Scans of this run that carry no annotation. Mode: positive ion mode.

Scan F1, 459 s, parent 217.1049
over 50%: 217.106. 10 to 50%: 176.973,133.931. up to 10%: 198.184,194.993,194.867,193.973,177.115,173.963,167.038,166.980,158.014,155.031,152.977,137.990,137.070,134.995,130.999.

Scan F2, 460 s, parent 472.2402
over 50%: 463.236,184.073. 10 to 50%: 472.240,463.736,398.711,308.091,179.048. up to 10%: 470.691,470.191,464.739,464.239,461.182,407.719,309.092,233.061,185.081,177.033,162.022,142.031,130.050,125.000,76.022.

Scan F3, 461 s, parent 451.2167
over 50%: 308.091,142.026. 10 to 50%: 442.212,435.308,313.274,282.285,233.059,197.076,179.050,177.031,162.021. up to 10%: 448.132,443.200,442.713,436.318,402.719,372.204,371.705,310.087,309.098,130.050,123.045.

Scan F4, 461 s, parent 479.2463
over 50%: 184.075. 10 to 50%: 479.248,470.239,308.090,179.049,177.034,166.062,162.025. up to 10%: 474.720,471.773,471.740,470.748,438.913,435.336,435.316,405.721,340.133,316.701,279.288,262.978,185.076,130.049.

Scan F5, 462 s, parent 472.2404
over 50%: 463.236,308.091,184.074. 10 to 50%: 472.240,469.315,464.238,463.736,233.057,179.048. up to 10%: 470.322,461.184,392.788,380.145,367.296,309.090,258.108,185.074,177.034,142.035,130.050,104.108,81.032.

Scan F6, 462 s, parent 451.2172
over 50%: 442.214,308.094,142.027. 10 to 50%: 449.247,442.738,436.316,435.305,376.924,371.941,371.696,367.287,313.278,289.015,282.278,274.978,245.054,216.066,197.077,194.073,179.046,141.103,130.048.

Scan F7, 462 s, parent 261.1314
over 50%: 261.130. 10 to 50%: 219.141. up to 10%: 259.275,232.144,211.005,207.034,203.101,198.967,194.999,192.911,190.095,177.004,154.930,147.084.

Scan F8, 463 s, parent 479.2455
over 50%: 184.073. 10 to 50%: 470.245,308.092,179.053,76.023. up to 10%: 479.240,471.230,470.750,470.711,443.464,405.719,354.222,313.277,309.095,239.240,233.063,185.081,177.031,162.022,159.023,137.063,125.001.

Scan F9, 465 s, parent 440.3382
over 50%: 440.338. 10 to 50%: 184.070,85.028. up to 10%: 374.742,355.224,340.402,324.299,319.108,313.301,311.944,308.089,284.958,269.983,251.138,249.087,203.178,197.075,174.122,173.082,169.121,154.993,145.099.

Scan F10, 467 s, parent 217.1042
over 50%: 217.105. 10 to 50%: 193.007,192.978,158.017. up to 10%: 205.126,196.127,195.018,177.012,175.002,174.957,169.951,157.011,156.954,153.940,151.937,149.876,139.996,133.968,130.998,116.923,112.960,92.904.

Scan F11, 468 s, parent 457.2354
over 50%: 457.235,184.073. 10 to 50%: 392.712. up to 10%: 455.318,455.184,437.310,426.214,423.310,419.711,393.215,384.199,383.710,368.142,341.197,313.277,240.100,239.235,145.065,142.025,130.052,124.998,119.085.

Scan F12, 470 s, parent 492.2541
over 50%: 184.075. 10 to 50%: 492.261,483.252,308.091,185.076,179.050,162.023. up to 10%: 490.725,490.230,484.765,484.260,483.745,478.331,457.199,367.214,346.055,330.220,309.097,177.030,130.051,86.097,84.046.

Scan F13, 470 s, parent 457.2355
over 50%: 457.235,184.073. 10 to 50%: 455.184. up to 10%: 455.717,440.280,420.808,415.229,395.701,393.728,383.714,357.116,346.714,339.205,332.194,271.996,205.121,154.942,149.104,145.095,142.026,130.054,84.042.

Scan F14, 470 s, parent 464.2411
over 50%: 464.242,184.072. 10 to 50%: 399.717,390.716,179.047,162.020,142.026. up to 10%: 455.220,428.061,427.229,419.315,416.724,402.869,391.216,339.196,310.093,308.102,288.127,271.187,182.059,130.050,76.023.

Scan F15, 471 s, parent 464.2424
over 50%: 464.245,184.074. 10 to 50%: 399.723,390.715,130.050. up to 10%: 436.749,426.716,416.144,400.726,391.713,391.215,348.701,348.208,341.236,308.089,295.112,240.097,187.054,166.058,162.026,142.026,84.046.

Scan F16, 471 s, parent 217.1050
over 50%: 217.105. 10 to 50%: 165.077,135.927. up to 10%: 212.986,175.898,174.989,173.979,145.951,141.066,134.958,133.930,131.970,117.925.

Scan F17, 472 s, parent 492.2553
over 50%: 308.091,184.073. 10 to 50%: 483.252,179.049,86.097. up to 10%: 492.251,490.206,489.934,484.252,483.749,483.207,481.207,364.052,346.049,309.092,240.175,185.080,166.062,162.022,124.998,116.016,76.023.

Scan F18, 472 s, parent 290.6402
over 50%: 263.087,248.140,209.928,184.080,181.967,167.043,104.109,103.055. 10 to 50%: 260.823,229.071,226.017,222.111,207.022,202.050,185.067,177.121,169.045,162.942,149.132,148.970,147.119,141.040.

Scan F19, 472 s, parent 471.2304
over 50%: 462.232,400.720,391.715,308.091,142.027. 10 to 50%: 471.236,431.210,397.312,392.713,349.014,313.274,282.281,237.109,233.061,184.074,179.046,163.075,162.025,135.083,130.053,121.063,84.046.

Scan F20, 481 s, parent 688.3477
over 50%: 385.276,188.088. 10 to 50%: 671.370,670.329,652.314,586.297,570.140,557.229,481.234,393.029,386.274,359.842,311.124,294.076,269.119,258.059,249.055,220.037,179.051,157.096,140.077,122.059.

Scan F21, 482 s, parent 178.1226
over 50%: 178.126. 10 to 50%: 168.991,166.020,128.986,119.049. up to 10%: 158.106,146.068,131.092,129.962,120.049,91.054.

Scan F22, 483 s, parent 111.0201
over 50%: 100.012,97.010,88.004,87.005. 10 to 50%: 111.022,109.015,107.014,106.015,101.010,99.013,98.009,96.011,89.009,83.998,82.013,79.002,77.999.

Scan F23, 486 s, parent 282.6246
over 50%: 136.929,118.922. 10 to 50%: 280.042,275.083,264.954,240.104,236.074,234.016,233.901,223.249,214.048,198.897,197.042,192.967,178.088,176.960,174.127,161.964,157.015,154.914,103.040,97.099.

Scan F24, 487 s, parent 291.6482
over 50%: 240.100,184.075. 10 to 50%: 263.004,259.932,259.231,240.069,219.973,217.053,210.973,192.965,182.975,181.024,180.960,162.947,147.016,142.979,125.003,121.021,120.935,118.921,112.983,86.094.

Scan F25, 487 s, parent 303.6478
over 50%: 240.100,184.073,125.001. 10 to 50%: 295.151,284.863,284.301,257.318,249.077,240.034,227.279,219.068,198.971,181.026,180.953,175.147,167.040,162.944,158.041,139.028,136.929,131.018,119.082.

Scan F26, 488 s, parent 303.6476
over 50%: 240.095,184.074. 10 to 50%: 292.170,285.296,284.290,252.092,249.143,228.978,210.968,208.002,188.084,184.049,181.028,180.958,162.949,154.942,136.931,124.997,118.921,104.103,103.050,86.083.

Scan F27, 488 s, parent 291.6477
over 50%: 290.033,283.148,250.151,240.101,198.967,184.076,136.931. 10 to 50%: 277.005,272.904,249.108,249.054,241.099,220.108,184.968,181.014,180.954,174.905,139.032,112.991,107.087,104.109,81.068.

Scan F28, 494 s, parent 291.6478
over 50%: 184.075. 10 to 50%: 283.890,262.118,255.134,241.104,240.130,240.099,228.980,210.964,198.970,192.956,185.071,180.958,166.066,165.023,162.945,136.931,135.120,125.000,118.921,112.993,104.107.

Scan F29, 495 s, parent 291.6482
over 50%: 184.076. 10 to 50%: 290.138,283.132,272.111,242.105,240.103,228.980,210.975,185.086,180.957,167.140,166.063,163.980,162.949,161.989,147.119,136.931,130.993,124.996,105.116,93.072,87.105.

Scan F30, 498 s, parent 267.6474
over 50%: 240.097,184.074. 10 to 50%: 198.967,181.023,180.958,158.040,125.000,118.922,104.108. up to 10%: 249.140,245.124,243.918,240.028,211.133,167.044,166.063,162.947,137.136,136.943,136.928,135.914,121.023.

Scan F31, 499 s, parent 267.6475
over 50%: 240.101,184.074. 10 to 50%: 241.101,180.955,162.946,135.922,124.999. up to 10%: 259.152,247.123,208.004,198.967,181.024,158.040,154.938,154.195,146.057,139.036,131.086,131.002,118.921,86.095.

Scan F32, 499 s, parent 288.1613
over 50%: 277.157,268.151,240.098,184.073. 10 to 50%: 286.308,268.258,267.864,241.102,185.078,181.025,180.959,166.064,162.951,154.939,149.043,124.999,104.106. up to 10%: 286.176,268.228,252.031,175.035,112.993.

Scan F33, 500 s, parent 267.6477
over 50%: 240.100,184.074. 10 to 50%: 256.998,246.038,241.104,238.128,228.977,223.990,220.912,211.075,192.968,186.946,181.026,174.901,169.145,167.043,163.908,155.042,136.933,135.930,125.000,98.985.

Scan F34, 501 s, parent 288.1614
over 50%: 277.154,268.146,240.097,184.073,180.954. 10 to 50%: 285.694,276.130,270.139,268.102,241.097,195.937,188.915,175.956,162.944,151.023,136.939,125.000,124.967,104.102,86.096,82.980,80.948.

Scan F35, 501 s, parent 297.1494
over 50%: 240.100. 10 to 50%: 295.159,295.142,284.138,282.013,279.127,256.015,252.255,239.235,237.998,233.824,217.169,199.955,196.934,190.879,187.041,184.055,178.986,177.131,155.095,151.075,141.166.

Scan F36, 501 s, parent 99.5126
over 50%: 97.008,87.004. 10 to 50%: 98.006,88.023,88.003,79.000,77.989.

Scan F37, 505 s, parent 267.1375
over 50%: 154.942,136.930. 10 to 50%: 256.133,255.803,253.980,228.978,224.966,212.870,210.964,202.897,195.054,194.978,192.958,190.963,185.075,184.072,162.954,156.932,153.937,118.918,104.107,88.034.

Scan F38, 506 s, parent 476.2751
over 50%: 476.278. 10 to 50%: 434.232,433.232,415.226,415.180,313.280,184.074. up to 10%: 474.770,474.311,464.549,461.271,457.340,408.272,356.135,335.186,326.167,316.120,203.048,194.973,163.015,136.934,124.999.

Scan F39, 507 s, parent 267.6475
over 50%: 184.073. 10 to 50%: 254.991,240.087,210.969,198.969,192.964,185.076,180.956,167.045,162.944,131.003,125.000,118.916,112.991,104.106. up to 10%: 240.030,236.985,176.063,163.015,158.038,154.942,86.099.

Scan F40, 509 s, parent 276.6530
over 50%: 275.150,184.070,109.100. 10 to 50%: 274.066,257.026,239.234,237.987,233.133,231.946,229.990,214.940,201.017,190.108,169.065,139.983,112.993,110.102,104.093,99.984,89.077,85.098,81.071.

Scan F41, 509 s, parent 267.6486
over 50%: 240.102,192.964,184.075,180.955,166.063,162.944,158.042,125.000,118.922,104.108. 10 to 50%: 255.006,237.259,228.979,210.962,185.063,184.890,163.053,154.939,136.932,135.925,121.020,81.068.

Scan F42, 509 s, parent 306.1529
over 50%: 286.164,277.152,184.072. 10 to 50%: 304.293,298.149,297.132,286.015,276.789,269.975,268.151,256.020,222.230,217.941,216.941,201.184,169.037,166.981,166.067,155.056,154.945,109.105,86.097.

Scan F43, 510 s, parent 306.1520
over 50%: 304.285,297.177,277.159,246.987,233.937,184.078,158.038,124.092,113.067. 10 to 50%: 295.145,277.324,252.964,229.959,222.023,217.200,196.019,181.906,181.026,156.889,118.973,115.035,109.025.

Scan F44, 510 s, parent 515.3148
over 50%: 515.313,459.247,104.107. 10 to 50%: 478.340,313.272,184.076,146.982,86.098. up to 10%: 513.753,498.565,496.333,485.781,479.320,460.255,460.224,458.280,449.195,431.732,347.870,345.164,308.096,157.134.

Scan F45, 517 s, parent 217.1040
over 50%: 217.104. 10 to 50%: 194.108,193.785,174.993,149.101,135.925,133.967. up to 10%: 210.887,192.966,190.081,184.176,175.948,174.966,174.946,171.123,167.022,156.889,156.047,140.001,133.928,132.960,126.968.

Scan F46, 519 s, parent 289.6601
over 50%: 240.097. 10 to 50%: 277.132,270.017,268.188,266.945,265.259,261.164,256.970,256.005,254.951,237.995,222.949,210.091,200.916,193.998,184.071,179.035,174.040,173.025,136.935,125.003,118.919.

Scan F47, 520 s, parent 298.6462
over 50%: 290.161,284.036,281.153,272.081,259.161,257.882,255.907,244.101,242.892,233.901,214.948,205.132,198.973,196.942,192.954,187.095,184.071,177.125,174.904,125.019,99.076,79.056.

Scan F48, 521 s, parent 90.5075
over 50%: 87.004. 10 to 50%: 88.005,79.999,79.017,78.999,77.999,77.012. up to 10%: 82.996.

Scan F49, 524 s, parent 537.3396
over 50%: 537.343. 10 to 50%: 534.298,479.328,397.296,351.897,308.095,288.980,184.075. up to 10%: 535.399,531.266,512.299,444.743,372.875,304.002,289.022,243.115,237.108,212.020,179.039,142.058,142.028,123.059.

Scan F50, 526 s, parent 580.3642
over 50%: 580.365,184.072. up to 10%: 578.335,574.819,570.837,563.827,560.370,541.655,437.329,411.014,403.284,380.103,339.292,284.825,281.139,233.070,188.023,185.079,145.059,144.090,125.001,86.099.

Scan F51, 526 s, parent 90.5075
over 50%: 88.005,87.006. 10 to 50%: 88.025,79.997,77.998. up to 10%: 82.015.

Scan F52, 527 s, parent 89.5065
over 50%: 87.003. 10 to 50%: 78.004. up to 10%: 88.005,78.997.

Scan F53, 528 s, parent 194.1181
over 50%: 194.118. 10 to 50%: 184.071,155.975,135.042. up to 10%: 154.964,150.052,110.974,106.072,98.984.

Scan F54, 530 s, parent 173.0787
over 50%: 173.081. 10 to 50%: 133.926,131.929. up to 10%: 159.956,150.019,149.941,141.161,134.084,133.908,132.958,130.059,125.961,118.846,115.965,112.075,110.971,90.904.

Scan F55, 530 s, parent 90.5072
over 50%: 87.005. 10 to 50%: 88.005,82.995,78.999. up to 10%: 78.000.

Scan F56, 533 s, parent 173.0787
over 50%: 173.078. 10 to 50%: 155.972,149.962,149.940,131.930,113.021. up to 10%: 169.896,162.112,154.965,153.957,138.964,133.931,132.003,117.069,109.966.

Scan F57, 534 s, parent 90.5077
over 50%: 87.004. 10 to 50%: 88.022,88.003,82.996,79.003,77.999.

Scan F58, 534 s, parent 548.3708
over 50%: 548.374,184.072. 10 to 50%: 411.309,395.275,373.208,308.090. up to 10%: 538.312,528.476,515.702,479.057,474.767,458.385,385.202,374.217,344.720,135.004,125.002,119.082,106.108,104.104,98.975,83.085.

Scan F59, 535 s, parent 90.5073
over 50%: 87.004. 10 to 50%: 88.003. up to 10%: 82.994,78.000.

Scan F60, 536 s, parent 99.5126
over 50%: 97.008,88.003,87.005. 10 to 50%: 96.009,82.998.

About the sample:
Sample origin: Mus musculus
MS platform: maXis
Health: autism spectrum disorder model
Dataset: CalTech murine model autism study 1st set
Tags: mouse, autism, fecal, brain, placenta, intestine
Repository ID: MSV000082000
